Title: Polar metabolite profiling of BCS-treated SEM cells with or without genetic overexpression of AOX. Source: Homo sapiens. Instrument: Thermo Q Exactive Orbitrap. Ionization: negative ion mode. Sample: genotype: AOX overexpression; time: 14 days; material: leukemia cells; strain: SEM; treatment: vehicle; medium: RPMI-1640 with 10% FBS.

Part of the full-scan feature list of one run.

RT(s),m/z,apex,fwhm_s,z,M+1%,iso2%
680,197.912,9.5e4,9,-,-,-
680,146.046,7.4e4,14,-,-,-
680,173.046,6.5e4,18,-,-,-
681,128.035,3.1e5,403,-,-,-
681,408.059,7.4e4,40,-,-,-
681,362.997,6.4e4,9,-,-,-
681,175.016,5.5e4,14,-,-,-
682,341.073,7.8e4,12,-,-,-
683,303.083,1.2e6,8,1,12,2
683,89.024,9.1e5,415,-,-,-
683,154.975,1.9e5,9,-,-,-
683,108.004,1.8e5,6,-,-,-
683,187.061,6.6e4,63,-,-,-
683,533.086,6.0e4,10,1,27,-
683,578.960,5.6e4,19,-,-,-
683,295.031,5.5e4,8,-,-,-
684,285.073,4.0e5,9,1,12,-
684,335.006,9.1e4,11,-,-,-
684,325.065,6.6e4,8,-,-,-
684,275.088,5.7e4,8,-,-,-
684,153.990,5.6e4,14,-,-,-
684,208.986,5.0e4,14,-,-,-
686,115.076,9.4e5,9,-,-,-
686,123.999,9.4e5,14,-,-,-
686,121.029,8.4e5,9,-,-,-
686,118.998,8.4e5,11,1,3,-
686,87.045,4.4e5,403,-,-,-
686,87.009,3.8e5,6,-,-,-
686,149.009,2.3e5,14,-,-,-
686,184.986,1.6e5,15,-,-,-
686,144.111,1.2e5,158,-,-,-
686,385.063,1.2e5,22,-,-,-
686,198.060,1.0e5,18,-,-,-
686,235.046,7.6e4,6,-,-,-
686,365.035,6.8e4,15,-,-,-
686,154.003,6.0e4,8,-,-,-
686,257.030,5.7e4,11,-,-,-
686,174.017,4.9e4,35,-,-,-
687,426.069,2.1e5,20,-,-,-
687,245.030,7.2e4,10,-,-,-
687,197.978,2.7e5,31,-,-,-
687,198.986,2.0e5,80,-,-,-
687,135.025,7.7e4,9,-,-,-
687,254.989,5.0e4,14,-,-,-
689,335.043,1.4e5,13,-,-,-
689,402.011,1.2e5,14,-,-,-
689,175.017,6.8e4,12,-,-,-
689,78.959,6.1e4,6,-,-,-
689,137.036,5.7e4,11,-,-,-
689,368.056,5.3e4,21,-,-,-
689,154.947,4.9e4,32,-,-,-
690,220.147,7.2e4,6,-,-,-
692,99.009,5.1e5,347,-,-,-
692,367.052,2.7e5,25,-,-,-
694,115.076,9.0e5,11,-,-,-
694,158.127,1.5e5,181,-,-,-
694,172.958,1.5e5,37,-,-,-
694,198.059,1.2e5,12,-,-,-
694,168.981,9.2e4,11,-,-,-
694,167.038,6.8e4,48,-,-,-
694,145.087,6.3e4,84,-,-,-
694,100.040,6.2e4,23,-,-,-
694,139.994,6.1e4,17,-,-,-
694,92.025,5.9e4,35,-,-,-
694,125.097,5.6e4,49,-,-,-
695,112.988,3.4e5,6,-,-,-
695,155.108,8.1e4,118,-,-,-
695,154.995,5.5e4,6,-,-,-
696,643.119,9.7e4,10,1,28,22
697,123.999,1.1e6,12,-,-,-
697,147.030,7.5e5,54,1,7,4
697,197.978,2.8e5,23,-,-,-
697,197.978,2.7e5,25,-,-,-
697,151.994,2.6e5,52,-,-,-
697,281.249,2.3e5,9,1,17,-
697,744.087,1.6e5,14,1,32,-
697,279.233,1.4e5,4,-,-,-
697,371.539,1.0e5,10,2,24,-
697,277.056,6.5e4,23,-,-,-
697,258.921,5.1e4,15,-,-,-
698,312.008,3.4e5,12,-,-,-
698,279.036,6.3e4,12,-,-,-
698,185.987,5.3e4,17,-,-,-
698,439.034,5.0e4,6,-,-,-
698,259.022,4.9e4,14,-,-,-
700,390.981,6.7e5,26,1,16,-
700,267.036,2.5e5,13,1,10,-
700,389.985,2.0e5,14,-,-,-
700,393.048,1.5e5,10,1,17,-
700,205.035,1.1e5,11,-,-,-
700,409.099,1.0e5,13,-,-,-
701,468.959,1.1e5,6,1,15,-
701,427.054,1.0e5,6,-,-,-
701,175.017,8.1e4,18,-,-,-
701,193.008,5.8e4,48,-,-,-
703,112.988,3.1e5,25,-,-,-
703,281.015,1.3e5,17,1,19,-
703,100.988,1.3e5,12,-,-,-
703,441.050,1.0e5,8,1,8,-
703,197.999,1.0e5,22,-,-,-
703,150.962,5.3e4,6,-,-,-
703,180.989,4.9e4,14,-,-,-
704,115.076,7.9e5,8,-,-,-
704,307.011,1.5e5,9,-,-,-
704,277.018,7.5e4,10,-,-,-
706,198.986,2.0e5,17,-,-,-
706,112.012,5.1e4,12,-,-,-
706,97.029,5.0e4,11,-,-,-
707,321.008,1.5e5,12,-,-,-
707,312.943,7.2e4,6,-,-,-
707,265.020,4.8e5,17,-,-,-
707,220.939,4.4e5,8,-,-,-
707,200.965,3.4e5,9,-,-,-
707,110.970,1.9e5,12,-,-,-
707,89.991,1.6e5,12,-,-,-
707,290.947,1.3e5,8,-,-,-
707,209.976,1.2e5,14,-,-,-
707,148.955,1.0e5,9,-,-,-
707,166.975,9.5e4,12,-,-,-
707,273.006,9.2e4,10,-,-,-
707,617.956,7.6e4,10,-,-,-
707,128.968,7.3e4,9,-,-,-
707,298.917,7.2e4,8,-,-,-
707,154.003,7.2e4,15,-,-,-
707,167.045,5.7e4,17,-,-,-
707,432.985,5.2e4,8,-,-,-
709,288.949,9.4e5,11,-,-,-
709,287.953,2.5e5,9,-,-,-
709,270.939,2.3e5,10,-,-,-
709,366.927,2.0e5,10,-,-,-
709,289.949,1.0e5,11,-,-,-
709,348.917,7.1e4,11,-,-,-
709,269.942,6.2e4,11,-,-,-
709,365.931,5.5e4,11,-,-,-
709,121.029,7.7e5,11,-,-,-
709,210.972,5.5e5,12,-,-,-
709,588.076,2.0e5,10,1,16,-
709,198.954,7.7e4,46,-,-,-
709,309.964,5.8e4,16,-,-,-
709,287.002,5.6e4,7,-,-,-
709,202.941,5.3e4,8,-,-,-
709,142.051,5.3e4,26,-,-,-
710,614.151,1.0e5,11,-,-,-
710,123.999,1.1e6,6,-,-,-
710,175.033,9.7e4,28,-,-,-
710,444.904,5.8e4,8,-,-,-
710,102.020,5.0e4,49,-,-,-
710,144.946,5.0e4,12,-,-,-
712,611.148,3.9e5,12,1,21,10
712,115.076,7.6e5,9,-,-,-
712,617.155,2.0e5,8,1,20,11
712,175.017,7.7e4,14,-,-,-
712,93.019,6.8e4,22,-,-,-
712,278.998,6.0e4,18,-,-,-
712,153.990,5.7e4,6,-,-,-
712,208.937,5.1e4,8,-,-,-
713,305.069,7.4e4,10,2,28,-
714,197.913,1.5e5,18,-,-,-
714,452.082,1.2e5,9,-,-,-
714,154.996,6.8e4,8,-,-,-
715,123.999,1.2e6,6,-,-,-
715,106.996,6.5e5,63,-,-,-
715,204.999,1.5e5,15,-,-,-
715,138.970,1.4e5,6,-,-,-
715,185.112,1.3e5,518,-,-,-
715,198.062,1.3e5,15,-,-,-
715,116.983,1.0e5,29,-,-,-
715,175.018,6.9e4,11,-,-,-
715,111.045,6.3e4,34,-,-,-
715,197.908,5.0e4,6,-,-,-
717,409.043,6.0e5,11,1,15,-
717,408.046,1.8e5,11,-,-,-
717,261.073,9.9e4,10,-,-,-
717,390.036,9.2e4,11,-,-,-
717,398.967,7.8e4,9,1,21,-
717,272.041,5.9e4,12,-,-,-
717,247.057,5.7e4,10,-,-,-
718,391.033,3.1e5,12,1,22,-
718,197.979,3.0e5,11,-,-,-
718,216.909,2.5e5,9,-,-,-
718,174.938,9.2e4,8,-,-,-
718,213.077,5.1e4,21,-,-,-
719,252.915,7.0e4,6,-,-,-
719,317.936,5.5e4,12,-,-,-
720,194.928,3.3e5,9,-,-,-
720,186.005,2.8e5,14,-,-,-
720,108.004,2.4e5,38,-,-,-
720,272.992,2.0e5,6,-,-,-
720,118.942,1.6e5,12,-,-,-
720,492.932,9.1e4,5,-,-,-
720,98.956,7.0e4,8,-,-,-
721,463.004,1.5e5,6,1,29,-
721,506.928,1.5e5,15,-,-,-
721,602.903,1.4e5,5,1,21,21
721,293.051,7.3e4,14,1,25,-
721,106.996,7.6e5,11,-,-,-
721,365.036,5.0e5,12,1,12,-
721,286.919,1.9e5,196,1,13,-
721,142.014,1.5e5,12,-,-,-
721,381.048,1.4e5,10,1,14,-
721,252.462,1.2e5,9,-,-,-
721,111.020,1.1e5,21,-,-,-
721,98.967,9.9e4,20,-,-,-
721,197.999,9.4e4,6,-,-,-
721,252.960,8.6e4,3,-,-,-
721,153.990,8.0e4,9,-,-,-
721,392.903,7.5e4,17,1,29,-
721,397.968,5.6e4,16,-,-,-
721,225.150,5.6e4,11,-,-,-
721,624.889,5.3e4,12,-,-,-
722,602.907,1.2e5,7,1,25,25
722,493.945,7.9e4,7,-,-,-
723,216.015,8.9e5,11,1,9,-
723,124.016,6.2e5,11,-,-,-
723,125.024,3.1e5,14,-,-,-
723,78.959,7.8e4,11,-,-,-
724,504.930,1.1e6,14,1,25,-
724,520.908,6.8e4,15,-,-,-
724,251.962,4.6e5,15,-,-,-
724,87.009,3.6e5,9,-,-,-
724,123.009,3.1e5,14,-,-,-
724,402.995,2.4e5,19,1,13,-
724,526.912,8.5e4,14,1,27,-
724,109.041,7.5e4,20,-,-,-
724,375.038,7.4e4,15,-,-,-
724,116.080,7.3e4,134,-,-,-
725,442.017,2.1e5,12,1,17,-
726,363.038,1.1e5,14,-,-,-
726,371.975,9.2e4,10,-,-,-
726,191.010,8.9e4,8,-,-,-
726,153.990,8.5e4,6,-,-,-
726,97.029,4.9e4,9,-,-,-
727,372.971,4.1e5,10,1,15,6
727,351.057,1.6e5,11,1,15,-
727,450.948,6.4e4,8,-,-,-
727,290.967,1.7e5,11,-,-,-
727,415.955,1.3e5,15,-,-,-
727,293.997,1.1e5,11,-,-,-
727,125.061,5.6e4,23,-,-,-
727,174.013,5.4e4,9,-,-,-
729,212.989,2.1e5,11,-,-,-
729,198.060,1.7e5,8,-,-,-
729,191.011,1.1e5,11,-,-,-
729,191.029,1.1e5,8,-,-,-
729,213.149,7.0e4,116,-,-,-
730,294.993,3.6e5,13,-,-,-
730,207.015,1.8e5,15,-,-,-
730,277.057,6.8e4,15,-,-,-
730,190.950,5.0e4,8,-,-,-
732,108.003,9.4e5,8,-,-,-
732,338.989,3.7e5,17,-,-,-
732,199.134,1.1e5,154,-,-,-
732,117.056,9.8e4,60,-,-,-
732,228.205,6.3e4,9,-,-,-
732,297.243,4.9e4,9,-,-,-
733,298.047,1.1e5,52,-,-,-
733,703.927,8.8e4,8,-,-,-
733,93.019,6.6e4,11,-,-,-
733,234.158,6.5e4,33,-,-,-
733,139.076,5.4e4,8,-,-,-
735,153.989,3.5e5,12,-,-,-
735,197.906,1.9e5,6,-,-,-
735,604.071,1.5e5,11,1,46,-
735,187.098,1.4e5,176,-,-,-
735,215.977,1.1e5,8,-,-,-
735,317.946,7.9e4,9,-,-,-
735,360.971,6.9e4,8,-,-,-
735,239.129,6.3e4,5,-,-,-
737,87.009,4.1e5,280,-,-,-
737,93.001,1.3e5,83,-,-,-
737,253.944,9.1e4,12,-,-,-
737,411.996,6.3e4,14,-,-,-
737,459.905,5.6e4,29,-,-,-
737,429.033,4.9e4,5,-,-,-
738,153.990,5.4e5,14,-,-,-
738,251.470,3.1e5,5,2,22,-
738,200.994,2.5e5,14,-,-,-
738,156.001,2.4e5,15,-,-,-
738,503.946,2.2e5,15,-,-,-
738,154.006,1.9e5,6,-,-,-
738,235.170,1.9e5,12,-,-,-
738,460.900,1.6e5,17,-,-,-
738,163.061,1.6e5,6,-,-,-
738,396.001,1.4e5,9,1,5,-
738,440.945,1.4e5,16,-,-,-
738,464.990,9.9e4,5,-,-,-
738,317.935,8.6e4,5,-,-,-
738,431.031,8.4e4,5,-,-,-
740,136.994,7.3e5,17,-,-,-
740,168.984,5.8e5,14,-,-,-
740,139.994,3.7e5,17,-,-,-
740,107.991,3.4e5,14,-,-,-
740,154.985,2.7e5,11,-,-,-
740,98.490,2.4e5,11,-,-,-
740,136.040,2.4e5,488,-,-,-
740,167.989,2.4e5,17,-,-,-
740,153.946,2.3e5,17,-,-,-
740,247.009,1.9e5,11,-,-,-
740,241.217,1.6e5,15,-,-,-
740,92.022,1.5e5,337,-,-,-
740,126.986,1.3e5,17,-,-,-
740,118.041,1.2e5,340,-,-,-
740,639.941,1.2e5,12,1,20,16
740,235.942,1.1e5,14,-,-,-
740,333.046,9.0e4,20,-,-,-
740,297.243,8.5e4,5,-,-,-
740,372.067,8.5e4,5,-,-,-
740,617.946,8.0e4,6,1,13,15
740,633.923,7.7e4,6,-,-,-
740,490.873,6.2e4,5,-,-,-
740,414.971,5.9e4,6,-,-,-
741,481.977,9.8e5,16,1,11,-
741,418.963,9.8e5,12,1,15,8
741,135.986,5.4e5,17,-,-,-
741,138.986,4.8e5,18,-,-,-
741,171.103,4.1e5,519,-,-,-
741,154.994,2.8e5,12,-,-,-
741,125.007,1.9e5,12,-,-,-
741,96.004,1.6e5,14,-,-,-
741,702.944,1.4e5,6,-,-,-
741,297.083,1.4e5,8,-,-,-
741,170.995,1.1e5,17,-,-,-
741,434.935,1.1e5,8,-,-,-
741,229.976,9.9e4,5,-,-,-
741,275.964,9.0e4,12,-,-,-
743,154.996,4.5e5,14,-,-,-
743,458.902,3.4e5,23,-,-,-
743,198.009,2.3e5,11,-,-,-
743,381.048,1.9e5,9,-,-,-
743,198.018,1.7e5,8,-,-,-
743,142.998,1.6e5,15,-,-,-
743,135.945,1.3e5,6,-,-,-
743,109.999,1.1e5,12,-,-,-
743,241.145,8.9e4,5,-,-,-
743,392.903,7.5e4,5,-,-,-
743,408.046,7.2e4,5,-,-,-
743,506.991,6.7e4,5,-,-,-
744,197.913,1.0e6,17,-,-,-
744,198.002,7.2e5,9,-,-,-
744,198.000,7.2e5,17,-,-,-
744,219.968,5.7e5,23,1,11,-
744,154.002,3.8e5,15,-,-,-
744,214.985,1.7e5,18,-,-,-
744,177.029,1.5e5,8,-,-,-
744,94.995,1.5e5,8,-,-,-
744,96.960,1.0e5,8,-,-,-
744,116.035,9.2e4,327,-,-,-
744,155.071,7.4e4,328,-,-,-
744,313.078,7.4e4,5,-,-,-
744,258.921,7.3e4,5,-,-,-
744,489.967,6.8e4,5,-,-,-
744,623.912,5.8e4,5,-,-,-
746,212.002,8.4e5,20,-,-,-
746,226.018,7.0e5,16,1,9,10
746,112.988,3.4e5,23,-,-,-
746,364.991,2.7e5,3,1,28,-
746,197.954,2.3e5,9,-,-,-
746,229.959,2.1e5,17,-,-,-
746,152.997,1.8e5,18,-,-,-
746,249.171,1.3e5,5,-,-,-
746,173.082,1.3e5,328,-,-,-
746,185.118,1.2e5,333,-,-,-
746,251.971,9.4e4,5,-,-,-
746,133.014,7.1e4,121,-,-,-
746,257.981,6.5e4,8,-,-,-
746,433.027,5.9e4,5,-,-,-
746,359.025,5.7e4,14,-,-,-
746,278.999,5.7e4,8,-,-,-
746,500.972,5.4e4,5,-,-,-
747,304.078,1.3e5,10,1,7,-
747,80.965,5.5e5,141,-,-,-
747,98.967,1.3e5,23,-,-,-
747,161.046,9.5e4,328,-,-,-
747,402.011,8.2e4,13,-,-,-
747,263.475,7.6e4,5,-,-,-
747,276.983,7.2e4,10,-,-,-
747,369.000,7.2e4,5,-,-,-
747,111.020,6.7e4,325,-,-,-
747,103.040,6.4e4,322,-,-,-
747,354.960,6.4e4,8,-,-,-
747,111.045,6.1e4,326,-,-,-
747,224.028,5.8e4,5,-,-,-
747,305.052,4.9e4,5,-,-,-
749,349.041,1.3e5,11,1,5,-
749,201.113,9.3e4,325,-,-,-
749,236.997,7.7e4,5,-,-,-
749,220.147,7.7e4,6,-,-,-
749,269.212,7.2e4,53,-,-,-
749,286.068,5.6e4,8,-,-,-
749,234.158,5.6e4,8,-,-,-
750,166.054,2.1e5,327,-,-,-
750,351.057,1.0e5,10,-,-,-
750,96.977,9.3e4,326,-,-,-
750,294.179,8.6e4,31,-,-,-
750,259.961,8.2e4,14,-,-,-
750,161.036,7.0e4,183,-,-,-
750,228.205,5.6e4,6,-,-,-
752,319.031,2.0e5,11,-,-,-
752,159.066,9.6e4,331,-,-,-
753,171.066,1.8e5,343,-,-,-
